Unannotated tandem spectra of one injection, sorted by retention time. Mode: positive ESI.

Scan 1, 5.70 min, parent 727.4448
727.4428   100

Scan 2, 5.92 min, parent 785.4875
785.4835   100

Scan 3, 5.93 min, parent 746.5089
153.1268   11
171.1372   5
231.1405   100
248.1671   21

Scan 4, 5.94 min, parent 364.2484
64.0254   1
84.9347   1
97.0025   1
103.0165   1
116.0562   1
137.1232   1
179.8597   1
183.9907   1
259.2705   1
287.9000   1
302.1820   1
324.6524   1
330.2956   1
364.2477   100

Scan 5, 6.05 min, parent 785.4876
785.4841   100
785.6641   3

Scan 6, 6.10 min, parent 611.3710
359.1953   9
360.1986   19
361.2015   16
484.2782   9
485.2822   46
486.2851   100
611.3706   39

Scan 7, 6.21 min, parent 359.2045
359.1673   27
359.2024   100

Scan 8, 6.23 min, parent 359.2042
359.1685   19
359.2030   100

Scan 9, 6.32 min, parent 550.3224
89.0592   10
133.0848   15
163.0747   100
299.1737   19
300.1810   81
301.1853   68
364.2110   14
425.2618   33
426.2686   28

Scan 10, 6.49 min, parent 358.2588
60.0803   2
81.0694   11
85.0278   4
95.0849   9
99.0434   1
123.1157   1
137.1318   29
141.1268   1
144.1007   2
145.0483   3
155.1424   29
161.1319   1
298.2367   2
299.1842   9
312.2520   12
340.1545   2
340.1902   2
340.2483   1
358.2598   100

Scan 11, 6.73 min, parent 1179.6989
54.9980   3
96.0654   2
320.6754   2
493.2573   5
494.2637   6
533.2881   7
534.2914   5
535.2948   5
551.3014   24
552.3049   23
553.3076   9
554.3043   3
591.3326   11
592.3365   12
593.3419   6
609.3427   25
610.3477   26
611.3473   13
649.3786   6
650.3761   12
651.3777   4
667.3820   10
668.3844   15
669.3929   6
686.4442   2
726.4248   4
1177.6488   3
1179.6920   100

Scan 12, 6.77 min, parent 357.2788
63.0233   3
65.9645   3
87.8833   3
91.0156   4
110.1490   3
133.9549   3
162.8814   4
357.2799   100

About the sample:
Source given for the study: environmental samples
Mass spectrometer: LTQ Orbitrap Elite
Run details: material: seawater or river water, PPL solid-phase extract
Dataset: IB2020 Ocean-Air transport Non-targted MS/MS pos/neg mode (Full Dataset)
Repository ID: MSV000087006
